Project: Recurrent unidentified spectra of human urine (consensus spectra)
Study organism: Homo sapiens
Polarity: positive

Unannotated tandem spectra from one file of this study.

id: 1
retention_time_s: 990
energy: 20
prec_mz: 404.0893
Mz: [205.9621, 214.9176, 232.9280, 246.0657, 288.0768, 300.0769, 381.1106, 381.1336, 386.1259, 404.0880]
h: [8, 7, 16, 8, 30, 8, 10, 8, 9, 100]

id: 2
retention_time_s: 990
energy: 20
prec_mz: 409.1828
Mz: [151.1116, 171.0801, 203.2596, 231.1356, 233.1145, 248.9009, 251.0587, 327.1456, 391.2206, 409.1828]
h: [2, 8, 2, 2, 7, 2, 4, 2, 2, 100]

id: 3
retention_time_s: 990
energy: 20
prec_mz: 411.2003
Mz: [81.0862, 142.9037, 199.0211, 235.0961, 235.1322, 235.1673, 289.3139, 298.9727, 406.3720, 411.1980]
h: [3, 3, 7, 7, 6, 100, 4, 4, 3, 78]

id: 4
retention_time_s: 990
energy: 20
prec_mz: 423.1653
Mz: [187.1081, 189.0465, 189.1236, 217.0417, 247.0946, 251.8995, 269.9098, 363.1119, 400.1057, 423.1687]
h: [7, 6, 100, 57, 6, 11, 5, 5, 9, 34]

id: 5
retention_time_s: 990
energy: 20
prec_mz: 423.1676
Mz: [187.1080, 189.0469, 189.1235, 194.1262, 217.0417, 247.0954, 247.1323, 251.8992, 269.9091, 423.1682]
h: [6, 5, 100, 3, 57, 4, 4, 8, 4, 32]

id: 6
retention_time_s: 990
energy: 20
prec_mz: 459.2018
Mz: [89.0597, 133.0854, 178.2267, 265.0513, 274.0950, 283.0618, 283.1312, 331.1417, 431.0421, 459.2002]
h: [14, 10, 8, 5, 5, 7, 5, 4, 6, 100]

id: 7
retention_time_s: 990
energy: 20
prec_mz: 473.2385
Mz: [131.1291, 153.0365, 297.0742, 297.1007, 297.1676, 372.0468, 377.0904, 446.0203, 467.8342, 473.2391]
h: [5, 4, 5, 7, 39, 6, 6, 3, 4, 100]

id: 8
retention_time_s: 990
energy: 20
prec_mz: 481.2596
Mz: [180.1021, 203.0702, 245.3105, 247.1853, 267.0890, 305.1008, 305.1364, 305.1863, 441.1060, 481.2624]
h: [3, 3, 2, 2, 6, 6, 6, 22, 3, 100]

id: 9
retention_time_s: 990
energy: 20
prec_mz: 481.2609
Mz: [120.9504, 166.0865, 180.1021, 245.1648, 305.1866, 356.1342, 377.0442, 416.2897, 436.1943, 481.2628]
h: [2, 2, 6, 3, 34, 4, 2, 2, 2, 100]

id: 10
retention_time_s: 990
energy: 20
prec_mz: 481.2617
Mz: [108.0735, 191.9614, 200.8417, 267.0889, 294.1941, 305.0999, 305.1874, 401.9432, 441.1057, 481.2630]
h: [2, 2, 2, 4, 2, 2, 6, 2, 3, 100]

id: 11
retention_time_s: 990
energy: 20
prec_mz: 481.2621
Mz: [171.0806, 174.9377, 245.1651, 305.1015, 305.1364, 305.1873, 356.1354, 441.1071, 448.9622, 481.2622]
h: [3, 2, 3, 3, 4, 10, 2, 3, 2, 100]

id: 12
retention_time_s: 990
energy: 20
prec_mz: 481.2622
Mz: [108.9646, 124.0864, 203.0707, 204.0733, 305.1014, 305.1369, 305.1864, 458.0001, 461.2653, 481.2627]
h: [2, 2, 2, 2, 6, 4, 11, 2, 2, 100]

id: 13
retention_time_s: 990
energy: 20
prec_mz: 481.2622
Mz: [103.0646, 161.0359, 171.0805, 178.2250, 287.1996, 305.1357, 305.1864, 356.1337, 457.2112, 481.2623]
h: [1, 1, 2, 4, 2, 2, 4, 2, 3, 100]

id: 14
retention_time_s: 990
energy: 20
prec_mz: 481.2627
Mz: [166.0863, 180.1025, 238.0539, 245.1647, 305.1003, 305.1356, 305.1866, 356.1345, 441.1050, 481.2626]
h: [3, 6, 1, 4, 2, 2, 31, 2, 1, 100]

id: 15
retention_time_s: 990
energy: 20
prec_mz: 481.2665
Mz: [147.8488, 172.8576, 238.9102, 287.0368, 305.1016, 305.1393, 305.1864, 338.7690, 369.7920, 481.2632]
h: [2, 1, 2, 1, 2, 3, 6, 2, 2, 100]

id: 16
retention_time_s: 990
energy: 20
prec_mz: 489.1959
Mz: [178.2258, 188.9419, 258.8398, 309.0646, 313.1631, 313.1844, 418.9968, 451.0411, 471.1730, 489.1963]
h: [5, 2, 2, 3, 100, 3, 3, 2, 5, 41]

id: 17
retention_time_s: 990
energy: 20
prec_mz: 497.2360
Mz: [51.9649, 63.9558, 177.8721, 259.0101, 277.0070, 283.1337, 324.9347, 327.1230, 458.9561, 497.2376]
h: [1, 3, 2, 2, 2, 5, 3, 3, 2, 100]

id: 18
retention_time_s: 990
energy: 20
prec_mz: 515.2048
Mz: [89.0596, 145.0859, 283.0956, 294.1125, 322.0720, 339.1209, 339.1707, 470.1455, 471.2216, 487.1868]
h: [3, 5, 5, 32, 5, 9, 100, 5, 3, 5]

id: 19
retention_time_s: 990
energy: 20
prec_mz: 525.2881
Mz: [178.2243, 186.0253, 199.1438, 205.0576, 377.0994, 443.1022, 452.0372, 489.4125, 525.2892]
h: [17, 6, 5, 6, 7, 9, 6, 5, 100]

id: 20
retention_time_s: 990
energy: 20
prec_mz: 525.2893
Mz: [102.0037, 178.2285, 225.2067, 242.1864, 368.1115, 377.1016, 417.1981, 475.8704, 516.8550, 525.2889]
h: [6, 12, 6, 5, 6, 7, 6, 6, 6, 100]

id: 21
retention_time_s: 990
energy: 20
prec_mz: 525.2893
Mz: [66.0108, 77.0891, 117.1076, 170.8151, 206.1528, 231.1283, 285.7099, 362.3301, 440.8304, 525.2891]
h: [4, 4, 4, 4, 4, 4, 4, 4, 4, 100]

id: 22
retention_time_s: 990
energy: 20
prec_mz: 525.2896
Mz: [96.9068, 148.9534, 154.1173, 178.2255, 273.8686, 282.9875, 301.1362, 368.3173, 377.0997, 525.2891]
h: [5, 5, 5, 14, 5, 5, 4, 5, 5, 100]

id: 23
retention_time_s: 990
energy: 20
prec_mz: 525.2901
Mz: [73.0435, 78.0862, 88.9905, 168.0873, 192.0072, 221.0311, 334.8996, 362.0663, 459.4175, 525.2891]
h: [5, 5, 5, 5, 5, 4, 5, 5, 5, 100]

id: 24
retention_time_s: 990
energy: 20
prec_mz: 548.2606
Mz: [89.0593, 115.1082, 121.1094, 148.9783, 156.0768, 270.1710, 410.0335, 476.7697, 542.5406, 548.2603]
h: [2, 2, 2, 2, 3, 2, 2, 2, 2, 100]

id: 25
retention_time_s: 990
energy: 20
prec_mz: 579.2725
Mz: [178.2248, 250.9779, 283.1323, 350.1757, 351.1586, 474.2654, 491.2915, 535.2817, 560.6116, 579.2713]
h: [8, 5, 6, 33, 5, 14, 26, 26, 5, 100]

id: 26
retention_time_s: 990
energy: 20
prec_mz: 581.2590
Mz: [178.2270, 263.0439, 374.1855, 382.7905, 405.2255, 419.0108, 455.2628, 500.2415, 566.6813, 581.2574]
h: [4, 4, 4, 4, 100, 3, 3, 4, 4, 33]

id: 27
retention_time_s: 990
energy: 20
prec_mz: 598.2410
Mz: [178.2253, 283.0955, 284.0931, 292.1371, 302.1038, 325.1196, 343.2386, 355.7173, 510.2615, 554.2516]
h: [12, 17, 100, 6, 22, 6, 6, 5, 11, 5]

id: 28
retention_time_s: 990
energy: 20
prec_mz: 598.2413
Mz: [283.0953, 284.0936, 301.1063, 302.1044, 450.2592, 475.6715, 509.6892, 510.2631, 554.2513, 598.2407]
h: [19, 100, 6, 28, 4, 4, 5, 14, 5, 7]

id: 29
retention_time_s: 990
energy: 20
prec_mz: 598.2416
Mz: [188.2307, 283.0951, 284.0935, 302.1043, 510.2609, 515.4467, 522.4911, 528.7788, 554.2510, 598.2429]
h: [3, 20, 100, 28, 14, 3, 3, 3, 4, 6]

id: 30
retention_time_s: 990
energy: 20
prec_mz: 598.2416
Mz: [100.8694, 283.0949, 284.0930, 302.1037, 325.1188, 328.2118, 464.1739, 510.2597, 526.2837, 598.2396]
h: [2, 25, 100, 19, 3, 2, 2, 8, 3, 5]

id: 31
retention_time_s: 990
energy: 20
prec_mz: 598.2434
Mz: [68.9246, 261.2050, 283.0953, 284.0935, 301.1054, 302.1045, 473.0875, 510.2615, 554.2529, 598.2373]
h: [3, 3, 17, 100, 4, 32, 3, 10, 3, 4]

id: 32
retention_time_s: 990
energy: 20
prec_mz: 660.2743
Mz: [171.0800, 176.0707, 257.1442, 284.0950, 291.1699, 309.1811, 352.1024, 440.5124, 484.2436]
h: [2, 100, 2, 2, 3, 17, 3, 2, 13]

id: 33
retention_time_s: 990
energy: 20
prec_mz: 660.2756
Mz: [112.9710, 152.9478, 176.0709, 241.8555, 309.1820, 380.0828, 386.7747, 456.0190, 484.2459, 557.5749]
h: [4, 3, 100, 3, 14, 3, 4, 4, 14, 4]

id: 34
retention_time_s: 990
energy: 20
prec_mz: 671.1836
Mz: [265.1224, 283.1328, 309.1129, 327.1227, 369.1330, 383.1132, 425.1232, 485.1452, 495.1579, 495.2372]
h: [21, 38, 32, 100, 54, 16, 16, 37, 26, 21]

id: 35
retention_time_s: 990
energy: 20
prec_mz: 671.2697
Mz: [267.0902, 309.1117, 327.1223, 341.0906, 369.1331, 383.1133, 401.1113, 443.1339, 477.2258, 495.2375]
h: [49, 15, 40, 34, 48, 64, 52, 40, 33, 100]

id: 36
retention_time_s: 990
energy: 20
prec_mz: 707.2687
Mz: [309.1111, 327.1231, 333.1016, 369.1337, 377.0910, 383.1132, 419.1022, 437.1122, 531.2377, 573.2482]
h: [5, 11, 7, 5, 100, 9, 8, 59, 19, 14]

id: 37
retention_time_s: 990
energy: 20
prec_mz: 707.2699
Mz: [309.1124, 327.1223, 333.1010, 369.1335, 377.0908, 383.1142, 419.0999, 437.1120, 531.2371, 573.2485]
h: [6, 8, 7, 6, 100, 11, 6, 46, 15, 10]

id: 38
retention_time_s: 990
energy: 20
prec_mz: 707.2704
Mz: [178.2266, 327.1231, 333.1017, 377.0623, 377.0910, 383.1125, 419.1021, 437.1125, 531.2386, 573.2507]
h: [4, 9, 5, 4, 100, 7, 6, 49, 20, 9]

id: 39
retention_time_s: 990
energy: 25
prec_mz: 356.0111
Mz: [85.0268, 195.1370, 235.0270, 253.0376, 271.0483, 272.0516, 276.0537, 294.0643, 332.9948, 351.0055]
h: [5, 3, 4, 47, 100, 6, 5, 6, 24, 12]

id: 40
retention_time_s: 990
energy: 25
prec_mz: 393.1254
Mz: [150.1279, 217.1419, 248.0759, 266.0867, 269.0356, 289.1028, 307.1134, 321.0876, 333.0923, 351.1029]
h: [11, 12, 6, 18, 7, 34, 100, 5, 33, 36]

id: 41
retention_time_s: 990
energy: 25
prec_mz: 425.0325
Mz: [249.1089, 249.1449, 267.0165, 281.0322, 285.0272, 286.0306, 299.0430, 303.0378, 308.0438, 317.0535]
h: [14, 23, 22, 6, 100, 6, 14, 28, 6, 7]

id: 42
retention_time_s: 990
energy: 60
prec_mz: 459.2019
Mz: [56.9649, 97.9914, 116.0020, 119.0016, 134.0125, 163.0279, 224.0960, 242.1064, 265.1220, 266.1064]
h: [33, 41, 100, 22, 76, 21, 51, 57, 13, 14]

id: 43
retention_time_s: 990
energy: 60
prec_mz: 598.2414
Mz: [92.9622, 117.9825, 141.9825, 142.9779, 160.9883, 171.0088, 175.0039, 189.0193, 197.0246, 213.0195]
h: [33, 53, 24, 19, 100, 48, 41, 57, 44, 28]

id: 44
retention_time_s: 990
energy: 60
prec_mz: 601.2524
Mz: [96.9572, 197.0204, 207.9893, 246.0779, 264.0883, 278.0676, 287.1044, 296.0783, 305.1150, 331.0944]
h: [9, 11, 21, 26, 100, 56, 22, 9, 39, 20]

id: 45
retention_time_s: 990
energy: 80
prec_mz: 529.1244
Mz: [56.9650, 180.0812, 192.0810, 193.0885, 194.0965, 250.0541, 268.0646, 286.0756, 293.0599, 295.0274]
h: [83, 10, 10, 7, 100, 46, 84, 11, 5, 3]

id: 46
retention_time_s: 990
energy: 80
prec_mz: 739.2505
Mz: [56.9650, 142.0177, 160.0283, 192.0810, 193.0890, 194.0965, 198.0803, 250.0541, 268.0646, 286.0753]
h: [96, 11, 13, 10, 5, 100, 6, 52, 83, 11]

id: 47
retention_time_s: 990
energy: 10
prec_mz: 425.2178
Mz: [129.0658, 147.0763, 178.2262, 249.0765, 249.1117, 254.1387, 271.1655, 272.1688, 290.1392, 425.2160]
h: [6, 5, 12, 4, 17, 7, 100, 9, 7, 18]

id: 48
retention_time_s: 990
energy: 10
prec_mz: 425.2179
Mz: [101.0709, 129.0658, 130.0497, 147.0761, 249.1117, 254.1387, 271.1652, 272.1688, 290.1389, 425.2152]
h: [3, 5, 6, 4, 7, 5, 100, 11, 3, 13]

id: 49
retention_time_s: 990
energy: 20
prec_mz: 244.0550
Mz: [159.0091, 175.0034, 177.0197, 184.0282, 202.0390, 202.9989, 203.0338, 221.0094, 226.0857, 226.1803]
h: [71, 12, 29, 73, 100, 80, 40, 65, 10, 52]

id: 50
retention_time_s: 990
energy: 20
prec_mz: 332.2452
Mz: [85.0286, 248.9012, 255.1594, 267.8717, 268.8742, 285.8824, 286.8829, 290.8891, 308.9000, 332.2437]
h: [2, 2, 7, 17, 8, 6, 4, 3, 11, 100]

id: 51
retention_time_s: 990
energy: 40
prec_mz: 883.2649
Mz: [194.0965, 237.1021, 277.0947, 337.1035, 339.0916, 351.0919]
h: [21, 10, 100, 2, 4, 2]

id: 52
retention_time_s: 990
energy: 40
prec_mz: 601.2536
Mz: [264.0887, 278.0679, 287.1046, 305.1151, 331.0945, 349.1047, 403.1146, 416.1474, 459.1527, 473.1940]
h: [17, 8, 22, 73, 28, 100, 9, 11, 7, 11]

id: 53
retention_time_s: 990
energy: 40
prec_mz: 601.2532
Mz: [264.0883, 278.0672, 287.1046, 305.1146, 331.0930, 349.1042, 403.1150, 416.1471, 459.1518, 473.1934]
h: [20, 11, 18, 79, 30, 100, 13, 11, 8, 11]

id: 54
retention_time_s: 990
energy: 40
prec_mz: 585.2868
Mz: [150.1277, 173.0292, 181.9925, 248.0761, 266.0868, 271.1398, 289.1023, 307.1136, 313.1333, 315.1294]
h: [6, 4, 3, 7, 12, 28, 7, 14, 6, 100]

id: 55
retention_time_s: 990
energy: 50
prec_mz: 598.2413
Mz: [117.9826, 142.9774, 160.9883, 171.0089, 175.0039, 189.0195, 197.0247, 199.0403, 213.0196, 284.0933]
h: [24, 17, 83, 73, 59, 88, 100, 46, 28, 28]

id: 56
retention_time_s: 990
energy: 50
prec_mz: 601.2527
Mz: [207.9898, 246.0779, 249.1571, 264.0884, 278.0676, 287.1043, 305.1148, 331.0941, 349.1044, 403.1151]
h: [16, 23, 11, 81, 45, 49, 100, 47, 53, 15]

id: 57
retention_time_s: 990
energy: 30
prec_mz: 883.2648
Mz: [194.0965, 237.1021, 277.0947, 339.0926, 351.0922, 453.1265]
h: [9, 11, 100, 2, 3, 10]

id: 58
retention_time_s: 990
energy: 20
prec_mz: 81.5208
Mz: [53.0388, 56.9650, 63.9425, 70.0128, 74.9756, 79.0181, 79.0545]
h: [2, 100, 3, 3, 2, 8, 4]

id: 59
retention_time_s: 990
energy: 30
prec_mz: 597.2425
Mz: [255.1004, 283.0952, 301.1057]
h: [4, 100, 17]

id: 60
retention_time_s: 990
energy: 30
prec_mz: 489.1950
Mz: [178.2291, 201.1233, 213.1235, 261.9692, 295.1396, 309.0639, 313.1297, 313.1630, 418.9973, 489.1952]
h: [3, 3, 2, 3, 4, 3, 3, 100, 3, 4]

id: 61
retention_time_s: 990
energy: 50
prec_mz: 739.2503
Mz: [160.0282, 194.0965, 216.0908, 250.0539, 268.0645, 283.1330, 286.0751, 293.0597, 311.0704, 329.0810]
h: [17, 77, 15, 14, 57, 30, 29, 35, 100, 43]

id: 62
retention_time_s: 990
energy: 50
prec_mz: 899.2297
Mz: [56.9650, 152.9861, 194.0965, 250.0539, 268.0645, 275.0490, 286.0750, 293.0598, 311.0704, 329.0810]
h: [10, 5, 69, 26, 60, 6, 13, 66, 100, 23]

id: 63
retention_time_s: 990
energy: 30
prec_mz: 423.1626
Mz: [170.0594, 187.1114, 188.1144, 246.1479, 247.0948, 247.1300, 248.0911, 248.1278, 365.1570, 423.1626]
h: [1, 18, 5, 3, 4, 3, 3, 1, 3, 100]

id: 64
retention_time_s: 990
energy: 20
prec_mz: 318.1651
Mz: [111.0416, 120.0469, 129.0288, 142.0366, 171.0635, 257.0495, 274.0227, 295.0901, 318.1651]
h: [1, 1, 2, 2, 1, 1, 1, 2, 100]

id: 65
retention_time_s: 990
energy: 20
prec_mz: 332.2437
Mz: [85.0285, 249.8613, 255.1594, 267.8715, 268.8734, 285.8820, 286.8838, 290.8886, 308.9003, 332.2436]
h: [3, 2, 9, 13, 6, 5, 2, 3, 7, 100]

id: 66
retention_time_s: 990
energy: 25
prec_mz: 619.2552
Mz: [103.0385, 133.0848, 147.0644, 561.2496, 619.2547]
h: [8, 1, 1, 1, 100]

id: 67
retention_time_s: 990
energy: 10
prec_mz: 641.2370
Mz: [641.2368]
h: [100]

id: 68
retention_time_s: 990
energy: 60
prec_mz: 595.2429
Mz: [89.9638, 90.9479, 113.9637, 131.9744, 141.9950, 157.9900, 186.0213, 212.0367, 240.0682, 257.0945]
h: [38, 21, 18, 36, 26, 55, 28, 17, 100, 32]

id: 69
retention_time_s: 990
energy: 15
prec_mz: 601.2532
Mz: [178.2273, 287.0885, 315.1294, 583.2449, 601.2525]
h: [1, 5, 4, 3, 100]

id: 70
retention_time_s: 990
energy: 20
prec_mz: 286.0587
Mz: [173.0109, 174.9904, 189.0061, 191.0216, 217.0374, 227.0217, 245.0323, 263.0429, 280.9056, 281.0537]
h: [19, 11, 17, 10, 10, 10, 20, 100, 12, 19]

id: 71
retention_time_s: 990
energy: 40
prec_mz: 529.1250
Mz: [194.0967, 250.0540, 268.0648, 293.0601, 311.0707, 329.0813, 330.0412, 335.0709, 353.0812, 381.0764]
h: [31, 6, 16, 36, 100, 27, 9, 10, 10, 11]

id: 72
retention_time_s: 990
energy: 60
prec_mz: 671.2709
Mz: [97.9915, 116.0021, 134.0126, 207.0695, 224.0960, 225.0800, 242.1066, 243.0907, 265.1225, 283.1330]
h: [12, 29, 25, 15, 22, 100, 20, 25, 22, 13]

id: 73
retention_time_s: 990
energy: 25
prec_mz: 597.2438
Mz: [283.0951, 301.1059]
h: [100, 15]

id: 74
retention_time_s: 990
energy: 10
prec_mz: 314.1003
Mz: [290.8893, 308.8998, 309.9029, 314.1002]
h: [1, 3, 1, 100]

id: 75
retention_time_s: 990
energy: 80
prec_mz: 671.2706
Mz: [56.9649, 97.9915, 98.9755, 116.0020, 134.0126, 207.0694, 224.0958, 225.0799, 242.1067, 243.0905]
h: [57, 24, 18, 50, 42, 18, 19, 100, 17, 27]

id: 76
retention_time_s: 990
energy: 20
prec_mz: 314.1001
Mz: [112.0367, 178.2255, 189.1272, 203.0701, 250.9389, 254.1750, 270.1474, 283.0967, 308.8998, 314.0999]
h: [3, 1, 3, 2, 1, 10, 3, 4, 11, 100]

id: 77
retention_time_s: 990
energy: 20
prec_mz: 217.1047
Mz: [217.1050]
h: [100]

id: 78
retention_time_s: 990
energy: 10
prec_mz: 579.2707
Mz: [444.1913, 444.6930, 535.2804, 579.2703]
h: [4, 1, 1, 100]

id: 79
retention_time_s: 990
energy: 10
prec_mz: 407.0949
Mz: [215.1266, 230.0801, 231.0617, 231.1003, 342.9199, 347.9601, 360.9303, 370.9781, 384.9302, 407.0947]
h: [1, 1, 10, 4, 3, 1, 2, 1, 1, 100]

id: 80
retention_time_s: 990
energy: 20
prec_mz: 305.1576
Mz: [305.1576]
h: [100]

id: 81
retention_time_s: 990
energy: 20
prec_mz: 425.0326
Mz: [231.1004, 249.1089, 249.1449, 267.0165, 285.0272, 299.0430, 303.0378, 308.0434, 360.9893, 379.0003]
h: [6, 14, 20, 13, 100, 6, 32, 17, 8, 16]

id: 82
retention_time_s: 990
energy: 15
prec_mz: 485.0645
Mz: [194.0966, 327.0266, 327.0435, 351.0429, 369.0554, 381.0565, 409.0517, 425.0431, 455.0542, 485.0645]
h: [6, 8, 20, 9, 54, 13, 6, 7, 5, 100]

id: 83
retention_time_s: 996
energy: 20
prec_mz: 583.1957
Mz: [233.0257, 294.0787, 322.0735, 323.0770, 407.1629, 408.1660, 409.0585, 470.1119, 498.1064, 583.1954]
h: [14, 20, 100, 8, 69, 7, 4, 4, 22, 21]

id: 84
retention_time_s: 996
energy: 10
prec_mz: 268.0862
Mz: [227.0596, 239.0672, 244.8868, 245.0319, 245.0474, 245.0702, 245.1072, 248.0730, 257.0782, 263.0807]
h: [13, 3, 10, 3, 8, 100, 3, 14, 4, 35]

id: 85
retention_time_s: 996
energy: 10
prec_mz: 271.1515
Mz: [217.1219, 224.9394, 226.0860, 230.9977, 235.1327, 247.8706, 248.9006, 253.1432, 266.9112, 271.1517]
h: [1, 1, 1, 1, 2, 1, 5, 5, 2, 100]

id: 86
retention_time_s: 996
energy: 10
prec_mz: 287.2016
Mz: [227.0594, 245.0705, 246.0206, 251.1279, 264.0415, 264.0915, 264.8739, 269.1545, 269.1902, 287.2011]
h: [1, 4, 1, 1, 6, 1, 2, 2, 3, 100]

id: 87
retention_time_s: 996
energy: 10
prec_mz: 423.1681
Mz: [50.9853, 89.0595, 126.1143, 189.1232, 217.0409, 244.0703, 276.8235, 322.0747, 382.2472, 423.1677]
h: [1, 1, 1, 21, 4, 1, 1, 1, 2, 100]

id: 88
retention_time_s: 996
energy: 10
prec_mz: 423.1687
Mz: [139.8752, 143.9041, 169.1225, 187.1081, 189.1236, 217.0414, 219.0856, 247.0954, 371.2417, 423.1683]
h: [2, 1, 2, 2, 21, 3, 2, 2, 2, 100]

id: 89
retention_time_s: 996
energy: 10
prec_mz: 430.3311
Mz: [236.1721, 237.1846, 255.1576, 388.0001, 412.1288, 430.3312]
h: [2, 2, 2, 1, 1, 100]

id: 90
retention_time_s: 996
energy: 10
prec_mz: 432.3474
Mz: [149.9446, 206.8547, 257.0810, 308.0741, 315.1745, 372.0472, 385.2292, 391.0495, 415.2540, 432.3474]
h: [3, 3, 6, 3, 5, 15, 3, 3, 39, 100]

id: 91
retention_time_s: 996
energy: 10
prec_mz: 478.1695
Mz: [168.8006, 178.2255, 233.9605, 258.1465, 263.2152, 302.1370, 305.1251, 318.6576, 340.7441, 478.1692]
h: [2, 7, 2, 3, 2, 19, 1, 2, 2, 100]

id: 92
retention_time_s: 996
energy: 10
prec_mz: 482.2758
Mz: [65.9447, 275.0194, 276.1021, 287.2014, 288.2044, 325.2231, 359.0096, 400.7912, 479.0117, 482.2758]
h: [2, 4, 2, 2, 6, 2, 2, 2, 2, 100]

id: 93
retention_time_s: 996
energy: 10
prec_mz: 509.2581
Mz: [119.1179, 170.7891, 173.0547, 244.9433, 290.1519, 314.8558, 432.9941, 446.0391, 504.0024, 509.2577]
h: [1, 1, 1, 1, 1, 1, 1, 1, 1, 100]

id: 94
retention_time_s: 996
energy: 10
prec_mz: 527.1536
Mz: [170.0596, 178.2290, 408.1304, 509.1436, 527.1568]
h: [2, 1, 5, 3, 100]

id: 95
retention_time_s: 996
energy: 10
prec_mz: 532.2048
Mz: [122.0273, 201.1068, 225.8425, 307.6726, 319.2303, 407.4711, 411.1833, 472.4763, 484.3690, 532.2042]
h: [29, 3, 3, 4, 4, 4, 8, 4, 3, 100]

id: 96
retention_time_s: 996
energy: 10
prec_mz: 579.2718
Mz: [70.0572, 79.9956, 135.1785, 198.1734, 274.3146, 444.1924, 444.6932, 506.3801, 535.2808, 579.2710]
h: [1, 1, 1, 1, 1, 2, 1, 1, 1, 100]

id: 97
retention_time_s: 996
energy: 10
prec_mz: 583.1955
Mz: [294.0781, 322.0734, 407.1627, 498.1054, 583.1952]
h: [1, 8, 8, 4, 100]

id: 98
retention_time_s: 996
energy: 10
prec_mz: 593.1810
Mz: [60.0240, 178.0320, 217.0856, 287.2334, 292.1014, 355.0706, 386.0222, 532.1268, 541.7508, 593.1808]
h: [2, 2, 2, 2, 2, 3, 2, 15, 2, 100]

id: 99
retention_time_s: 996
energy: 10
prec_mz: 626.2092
Mz: [178.2271, 230.8035, 267.2027, 296.0724, 332.4043, 335.6554, 352.3073, 376.9116, 450.1766, 626.2089]
h: [3, 1, 1, 1, 1, 1, 1, 1, 9, 100]

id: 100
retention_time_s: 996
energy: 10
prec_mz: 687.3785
Mz: [93.9828, 131.9293, 156.0114, 346.4031, 448.8905, 454.9282, 470.0870, 571.9275, 635.1462, 687.3781]
h: [4, 5, 4, 4, 4, 4, 4, 4, 4, 100]
